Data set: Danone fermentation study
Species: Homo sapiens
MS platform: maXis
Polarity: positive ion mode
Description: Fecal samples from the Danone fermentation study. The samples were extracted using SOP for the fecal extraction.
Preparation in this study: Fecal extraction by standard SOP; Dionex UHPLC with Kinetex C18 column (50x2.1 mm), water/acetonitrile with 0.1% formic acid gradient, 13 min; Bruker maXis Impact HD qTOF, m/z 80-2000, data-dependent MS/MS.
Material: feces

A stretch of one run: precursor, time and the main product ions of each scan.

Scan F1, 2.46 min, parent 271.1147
Ion m/z: 132.108 153.066 181.135 197.080 211.096 239.131 247.025 249.067 269.190 271.115
int: 3 3 3 3 4 4 15 5 4 100

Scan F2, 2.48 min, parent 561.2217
Ion m/z: 195.034 213.043 231.054 249.065 250.067 337.103 387.132 388.134 405.148
int: 10 19 33 35 5 5 100 19 10

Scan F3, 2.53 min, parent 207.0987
Ion m/z: 93.064 105.035 121.107 133.104 140.997 153.015 169.038 191.139 194.086 207.098
int: 6 6 7 6 6 6 7 7 8 100

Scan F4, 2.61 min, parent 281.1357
Ion m/z: 110.920 155.033 162.931 165.090 173.065 183.120 218.160 254.135 265.142 281.135
int: 6 7 5 8 5 6 5 5 11 100

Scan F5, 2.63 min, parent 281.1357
Ion m/z: 84.958 139.036 141.083 165.088 179.051 190.081 197.014 238.066 279.122 281.136
int: 4 6 4 5 4 4 5 6 5 100

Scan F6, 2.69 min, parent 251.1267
Ion m/z: 94.074 145.070 159.082 162.106 167.072 174.069 175.135 183.068 184.045 219.035
int: 75 94 86 89 92 100 81 81 94 100

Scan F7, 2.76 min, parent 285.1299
Ion m/z: 99.042 123.046 127.076 139.049 167.033 189.130 216.985 265.145 283.205 285.129
int: 14 11 11 14 14 15 10 18 18 100

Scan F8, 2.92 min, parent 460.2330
Ion m/z: 137.059 145.030 177.055 221.081 222.082 401.158 402.163 460.232
int: 5 5 27 100 11 35 8 100

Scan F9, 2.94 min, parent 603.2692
Ion m/z: 227.059 245.070 263.080 264.085 415.164 416.168 433.174
int: 16 31 38 4 100 20 5

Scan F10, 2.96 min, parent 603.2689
Ion m/z: 227.059 245.070 263.080 415.164 416.167 417.169 433.174
int: 10 26 32 100 21 4 4

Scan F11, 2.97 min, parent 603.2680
Ion m/z: 227.057 245.067 246.074 263.081 281.092 307.143 337.100 365.131 415.163 416.168
int: 9 15 7 30 8 6 5 7 100 18

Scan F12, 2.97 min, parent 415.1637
Ion m/z: 153.089 208.063 227.054 228.060 245.067 263.082 307.136 388.423 413.166 415.165
int: 12 11 54 19 57 58 11 14 13 100

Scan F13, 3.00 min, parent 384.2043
Ion m/z: 133.087 166.093 186.101 188.105 191.104 245.138 258.130 381.702 382.208 384.206
int: 4 4 3 9 3 4 8 5 10 100

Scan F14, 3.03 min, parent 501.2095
Ion m/z: 167.021 184.074 441.715 498.202 498.714 499.154 499.190 499.245 499.297 501.211
int: 3 3 3 7 3 5 6 6 3 100

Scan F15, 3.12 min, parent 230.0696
Ion m/z: 105.034 106.037 149.057 150.063 160.992 179.002 197.012 215.022 225.060 230.069
int: 56 10 17 13 9 16 32 39 8 100

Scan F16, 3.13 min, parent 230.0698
Ion m/z: 105.034 106.037 149.059 150.062 163.027 179.003 197.010 215.022 225.064 230.069
int: 56 7 23 23 6 11 24 30 7 100

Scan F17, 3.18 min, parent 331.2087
Ion m/z: 105.033 136.073 149.059 150.062 169.113 187.100 196.100 230.086 329.197 331.208
int: 5 3 67 6 3 4 4 5 5 100

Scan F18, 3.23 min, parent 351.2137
Ion m/z: 151.096 207.866 235.091 306.154 333.124 333.207 349.097 349.158 349.200 351.214
int: 4 3 5 3 3 4 7 9 6 100

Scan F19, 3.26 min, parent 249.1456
Ion m/z: 111.079 115.056 137.058 192.074 195.107 210.038 216.025 217.067 239.113 249.145
int: 6 7 7 8 7 8 9 8 7 100

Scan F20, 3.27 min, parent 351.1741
Ion m/z: 209.067 235.091 236.099 277.102 293.138 307.143 340.670 349.152 349.201 351.177
int: 17 98 15 15 15 17 13 17 29 100

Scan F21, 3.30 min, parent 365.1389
Ion m/z: 181.127 215.025 251.129 301.152 309.169 349.201 363.177 363.216 363.277 365.136
int: 2 4 3 2 3 3 8 5 2 100

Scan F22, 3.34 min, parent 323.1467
Ion m/z: 108.080 129.096 150.015 168.097 169.104 198.118 286.109 303.171 321.168 323.144
int: 20 8 7 12 9 7 11 12 29 100

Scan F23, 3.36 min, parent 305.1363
Ion m/z: 105.033 124.073 124.993 222.121 243.111 259.090 277.087 285.869 303.163 305.138
int: 7 11 8 7 8 8 8 7 9 100

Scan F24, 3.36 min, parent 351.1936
Ion m/z: 124.080 136.076 137.079 164.070 182.081 183.087 237.014 251.162 349.171 349.198
int: 7 29 11 71 100 9 8 8 17 26

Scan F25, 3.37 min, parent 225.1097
Ion m/z: 105.037 109.943 119.016 121.070 151.108 167.106 198.044 202.086 223.076 225.111
int: 6 7 8 6 6 6 7 9 7 100

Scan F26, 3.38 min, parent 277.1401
Ion m/z: 131.037 146.071 165.003 177.077 197.019 216.086 223.128 260.122 275.122 277.141
int: 13 10 10 12 10 10 18 17 17 100

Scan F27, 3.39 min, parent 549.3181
Ion m/z: 133.087 180.102 233.076 337.106 338.110 455.148 462.679 547.294 547.342 549.316
int: 6 6 10 100 17 6 7 9 7 9

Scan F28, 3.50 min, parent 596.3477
Ion m/z: 285.159 343.165 344.172 345.173 468.248 469.256 593.331 594.335
int: 10 37 61 21 9 8 100 40

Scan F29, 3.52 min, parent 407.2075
Ion m/z: 214.998 217.112 251.129 293.112 344.143 389.794 390.237 391.211 405.190 407.202
int: 8 10 12 8 7 7 7 9 28 100

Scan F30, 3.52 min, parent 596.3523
Ion m/z: 211.120 285.160 343.164 344.171 345.175 468.248 469.250 470.265 593.331 594.336
int: 9 11 52 85 34 11 14 10 100 44

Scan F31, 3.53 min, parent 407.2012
Ion m/z: 209.113 211.084 234.117 251.127 253.176 288.108 293.137 405.194 405.245 407.202
int: 9 8 8 43 8 8 22 26 19 100

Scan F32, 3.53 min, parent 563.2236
Ion m/z: 249.109 249.145 337.105 338.110 339.114 339.214 541.320 546.206 561.222 561.296
int: 28 14 100 24 16 10 11 8 11 11

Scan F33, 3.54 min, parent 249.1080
Ion m/z: 115.076 120.028 133.011 189.089 190.061 197.014 207.093 215.016 239.105 249.107
int: 6 6 6 6 6 7 9 7 9 100

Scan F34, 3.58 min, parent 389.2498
Ion m/z: 86.976 111.078 125.098 177.132 212.072 245.146 353.282 365.183 387.230 389.250
int: 3 4 3 3 3 4 3 4 4 100

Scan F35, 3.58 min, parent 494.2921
Ion m/z: 337.108 396.327 397.325 414.297 414.339 415.343 491.252 491.313 492.247 494.287
int: 12 96 15 13 100 23 13 9 10 75

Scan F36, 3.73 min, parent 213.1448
Ion m/z: 106.034 119.018 119.087 149.056 150.065 172.950 191.027 195.117 195.145 213.145
int: 8 6 6 13 6 6 8 7 11 100

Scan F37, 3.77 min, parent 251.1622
Ion m/z: 137.014 147.060 173.102 189.005 198.047 204.102 207.049 219.074 233.104 251.164
int: 12 9 13 8 9 9 10 9 8 100

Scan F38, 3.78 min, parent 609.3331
Ion m/z: 138.091 180.101 301.152 303.171 304.174 337.105 358.194 606.329 607.328 609.326
int: 18 100 26 96 23 23 17 17 17 46

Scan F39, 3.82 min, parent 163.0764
Ion m/z: 75.028 79.037 105.033 125.988 138.989 145.069 149.033 160.073 163.076
int: 8 5 97 8 6 10 11 7 100

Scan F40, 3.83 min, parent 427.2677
Ion m/z: 127.077 189.008 211.109 247.122 292.198 410.216 425.252 425.294 425.443 427.268
int: 10 6 9 8 7 7 15 10 7 100

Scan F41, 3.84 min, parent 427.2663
Ion m/z: 132.078 228.112 279.153 325.144 373.196 401.201 411.237 425.213 425.255 427.266
int: 5 6 5 6 5 5 7 12 8 100

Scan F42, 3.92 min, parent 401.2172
Ion m/z: 111.080 125.098 135.080 227.123 343.899 383.210 399.188 399.234 399.308 401.220
int: 18 22 13 12 11 10 13 11 15 100

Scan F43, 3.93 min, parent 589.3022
Ion m/z: 261.108 333.185 346.192 347.199 348.207 406.214 464.216 465.221 466.232 589.307
int: 15 23 34 14 15 25 52 47 36 100

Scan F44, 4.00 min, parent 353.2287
Ion m/z: 159.112 160.997 203.022 205.113 271.136 307.190 313.102 351.188 351.210 353.231
int: 4 3 4 4 3 5 4 8 10 100

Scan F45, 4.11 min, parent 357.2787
Ion m/z: 105.034 125.095 161.132 163.074 163.113 201.165 215.178 219.185 261.188 357.281
int: 12 12 13 15 14 12 13 10 13 100

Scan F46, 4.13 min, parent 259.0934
Ion m/z: 109.101 158.098 163.036 184.073 195.108 202.042 205.076 239.078 247.146 259.094
int: 1 2 1 1 1 2 2 1 2 100

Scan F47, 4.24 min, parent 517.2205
Ion m/z: 142.938 189.134 344.177 426.175 429.106 440.248 501.246 515.228 515.265 517.222
int: 80 12 17 12 12 15 12 23 23 100

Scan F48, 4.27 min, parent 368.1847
Ion m/z: 85.066 126.104 131.087 132.007 183.098 211.164 294.213 308.170 366.138 368.186
int: 9 11 10 13 10 10 10 13 72 100

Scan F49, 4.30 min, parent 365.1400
Ion m/z: 99.042 125.066 153.093 229.119 267.097 285.066 342.130 363.202 363.226 365.135
int: 2 2 2 2 2 2 2 2 3 100

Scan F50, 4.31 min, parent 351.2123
Ion m/z: 97.099 109.057 133.102 151.114 158.970 175.143 185.078 210.928 334.205 351.210
int: 5 5 11 6 5 6 6 7 6 100

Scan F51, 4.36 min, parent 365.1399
Ion m/z: 125.097 137.132 169.074 180.993 316.155 341.961 345.120 363.183 363.213 365.135
int: 3 3 3 3 2 2 3 4 4 100

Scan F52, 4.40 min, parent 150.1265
Ion m/z: 103.111 105.002 105.033 106.037 134.099 135.104 136.106 150.126
int: 2 1 10 2 4 9 3 100

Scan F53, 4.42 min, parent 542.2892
Ion m/z: 162.111 163.116 233.086 245.128 382.175 483.210 506.241 518.998 539.321 542.288
int: 100 7 5 5 5 6 5 5 5 36

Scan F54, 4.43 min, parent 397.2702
Ion m/z: 121.061 142.032 149.130 161.128 166.113 200.156 275.060 288.144 297.038 397.274
int: 9 9 9 12 10 11 10 10 11 100

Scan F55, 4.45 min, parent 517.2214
Ion m/z: 89.062 142.938 144.932 290.706 313.163 397.270 398.270 437.265 515.291 517.223
int: 7 100 8 6 5 9 6 6 7 50

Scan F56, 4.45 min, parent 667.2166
Ion m/z: 337.060 337.104 338.108 353.098 354.105 663.378
int: 5 73 27 100 19 4

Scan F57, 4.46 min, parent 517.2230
Ion m/z: 142.937 143.942 152.080 160.950 212.067 397.274 469.206 515.251 515.296 517.221
int: 100 7 5 10 6 12 5 6 16 70

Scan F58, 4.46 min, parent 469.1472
Ion m/z: 155.149 212.207 357.271 381.091 386.165 453.353 466.253 466.314 467.258 469.149
int: 10 8 21 7 7 7 19 8 23 100

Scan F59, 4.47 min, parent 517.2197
Ion m/z: 142.938 156.076 160.946 335.176 357.279 397.276 514.362 515.253 515.297 517.222
int: 100 6 10 6 8 7 6 10 10 82

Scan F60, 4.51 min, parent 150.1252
Ion m/z: 105.033 106.033 120.025 121.027 135.103 150.127
int: 11 3 1 2 12 100

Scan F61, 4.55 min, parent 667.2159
Ion m/z: 141.079 205.117 335.183 337.103 337.238 338.108 353.097 354.102 365.137 642.316
int: 8 8 24 100 7 9 58 19 10 7

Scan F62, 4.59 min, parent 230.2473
Ion m/z: 125.061 142.057 162.094 184.075 184.936 193.158 196.073 209.082 212.236 230.249
int: 15 12 9 8 18 9 7 13 14 100

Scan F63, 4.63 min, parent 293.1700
Ion m/z: 91.049 93.064 123.042 131.081 143.108 183.097 185.048 225.029 226.071 291.267
int: 36 34 59 38 54 100 38 45 34 49

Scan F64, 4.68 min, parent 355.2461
Ion m/z: 123.116 124.076 213.045 306.163 308.688 320.157 335.212 353.195 353.233 355.248
int: 7 6 5 6 5 6 6 6 37 100

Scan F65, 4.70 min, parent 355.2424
Ion m/z: 133.099 165.167 196.118 231.117 247.173 285.072 286.834 321.215 353.229 355.243
int: 12 11 10 9 10 9 9 12 40 100

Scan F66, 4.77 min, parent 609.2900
Ion m/z: 148.001 235.159 337.100 365.127 436.154 543.283 606.333 607.300 607.364 609.288
int: 11 10 12 12 10 10 12 25 18 100

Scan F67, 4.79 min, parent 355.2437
Ion m/z: 86.098 174.099 220.978 240.081 291.159 303.147 305.132 322.162 353.227 355.244
int: 9 8 10 8 9 9 9 12 15 100

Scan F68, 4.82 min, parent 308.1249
Ion m/z: 99.077 131.107 194.152 204.141 209.155 214.036 245.073 266.092 271.187 308.129
int: 7 6 6 6 10 6 7 6 7 100

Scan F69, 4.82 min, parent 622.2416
Ion m/z: 125.098 171.102 227.068 307.192 337.103 338.112 339.109 397.241 619.365 620.313
int: 6 5 5 4 100 24 5 5 10 6

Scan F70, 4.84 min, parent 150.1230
Ion m/z: 105.034 106.037 110.008 134.093 135.104
int: 100 7 9 10 93

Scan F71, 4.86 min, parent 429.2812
Ion m/z: 95.086 133.098 266.184 309.187 359.219 375.271 427.204 427.281 427.328 429.278
int: 12 8 9 6 7 9 10 8 8 100

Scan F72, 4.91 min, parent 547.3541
Ion m/z: 189.119 217.143 245.139 303.941 326.211 337.105 526.990 527.309 545.263 545.337
int: 22 24 16 14 15 100 26 14 16 55

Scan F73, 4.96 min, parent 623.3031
Ion m/z: 209.080 306.158 309.206 338.122 435.201 437.215 620.355 621.334 621.417 623.303
int: 26 14 11 9 12 13 9 20 85 100

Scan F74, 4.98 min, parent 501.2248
Ion m/z: 133.095 142.939 231.099 266.122 287.165 315.154 448.270 481.289 498.186 499.276
int: 10 100 9 9 8 8 10 16 30 19

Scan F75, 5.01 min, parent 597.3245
Ion m/z: 125.097 337.106 419.253 437.204 438.219 452.317 512.192 594.340 595.340 597.328
int: 8 11 9 6 13 6 6 9 30 100

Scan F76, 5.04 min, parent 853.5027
Ion m/z: 187.060 239.189 247.080 379.120 437.194 438.194 439.201 808.007 851.457 851.509
int: 13 7 8 7 100 28 13 21 9 7

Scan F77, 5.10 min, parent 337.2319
Ion m/z: 99.075 101.057 177.131 264.237 267.060 274.041 289.162 304.131 335.219 337.234
int: 4 6 5 5 5 5 6 5 53 100

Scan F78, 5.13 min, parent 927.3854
Ion m/z: 247.935 454.957 566.951 677.983 679.976 791.005 922.937 923.006 924.016 927.385
int: 6 8 9 8 7 10 7 100 48 30

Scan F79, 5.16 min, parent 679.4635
Ion m/z: 250.151 337.104 338.110 363.133 365.138 366.138 547.236 677.395 677.453 679.457
int: 5 38 8 5 73 17 5 7 8 100

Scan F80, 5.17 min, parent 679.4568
Ion m/z: 337.104 338.107 339.102 365.135 365.224 366.145 367.146 677.309 677.442 679.457
int: 28 8 3 65 4 18 3 4 10 100

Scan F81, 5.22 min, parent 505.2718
Ion m/z: 95.085 143.026 169.096 223.157 243.075 402.253 403.234 503.254 503.340 505.273
int: 20 14 11 11 12 20 12 24 57 100

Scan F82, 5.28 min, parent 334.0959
Ion m/z: 105.033 149.059 150.062 334.095
int: 13 100 15 24

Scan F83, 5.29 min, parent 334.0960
Ion m/z: 105.033 149.059 150.063 215.023 334.096
int: 12 100 13 5 28

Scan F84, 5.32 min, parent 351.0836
Ion m/z: 149.060 193.124 209.157 211.976 256.938 262.064 335.208 348.731 349.196 351.086
int: 100 7 5 6 6 5 6 6 19 83

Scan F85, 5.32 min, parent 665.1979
Ion m/z: 337.103 338.106 351.080 351.116 353.081 355.207 373.229
int: 100 21 6 6 16 5 8

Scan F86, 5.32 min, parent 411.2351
Ion m/z: 135.118 149.061 163.075 193.087 227.174 241.192 261.099 371.212 409.256 411.234
int: 8 12 10 6 7 6 7 8 14 100

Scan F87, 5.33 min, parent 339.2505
Ion m/z: 337.105 339.251
int: 100 12

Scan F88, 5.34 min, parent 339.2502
Ion m/z: 337.105 339.249
int: 100 18

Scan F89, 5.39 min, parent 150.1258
Ion m/z: 86.061 95.048 105.033 106.036 120.084 122.092 135.103 150.127
int: 2 1 12 1 2 2 21 100

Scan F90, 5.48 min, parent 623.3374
Ion m/z: 81.070 139.111 337.099 339.262 365.142 437.231 442.333 621.374 621.408 623.339
int: 17 15 29 14 27 12 13 18 17 100

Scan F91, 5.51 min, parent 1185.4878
Ion m/z: 167.089 239.148 442.233 443.257 771.248 1065.451 1066.438 1125.493 1126.516 1185.493
int: 13 13 10 9 10 9 9 19 9 100

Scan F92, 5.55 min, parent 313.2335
Ion m/z: 95.085 105.031 127.113 149.059 150.061 253.141 275.209 279.239 293.208 313.237
int: 10 8 6 100 9 8 6 7 16 58

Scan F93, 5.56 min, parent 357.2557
Ion m/z: 105.034 121.102 167.089 181.122 193.118 264.243 288.054 288.167 301.139 357.259
int: 7 6 7 6 7 8 6 8 13 100

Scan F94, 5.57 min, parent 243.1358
Ion m/z: 130.998 161.128 167.019 179.137 189.050 227.163 243.136
int: 5 6 4 5 4 6 100

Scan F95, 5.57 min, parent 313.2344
Ion m/z: 83.085 105.031 127.109 149.059 158.084 261.219 277.211 293.211 295.227 313.230
int: 6 12 6 100 5 6 5 7 8 53

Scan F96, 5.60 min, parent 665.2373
Ion m/z: 149.061 337.054 337.104 338.110 339.103 351.121 352.122 662.401 663.359 663.421
int: 6 4 93 16 6 100 20 4 5 6

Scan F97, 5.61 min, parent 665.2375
Ion m/z: 148.004 165.090 337.100 338.107 350.996 351.118 352.121 365.137 378.203 663.459
int: 11 6 72 24 5 100 25 7 6 13

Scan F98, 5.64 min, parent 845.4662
Ion m/z: 143.069 275.204 312.073 400.131 401.109 419.117 426.911 801.357 807.989 845.471
int: 2 3 2 3 5 8 3 3 5 100

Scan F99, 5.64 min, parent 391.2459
Ion m/z: 219.189 235.057 245.078 245.153 272.033 340.146 343.153 374.235 389.269 391.244
int: 10 8 8 9 8 9 8 10 13 100

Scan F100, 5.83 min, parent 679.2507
Ion m/z: 337.104 338.107 339.112 365.135 366.141 676.401
int: 100 23 6 76 18 6
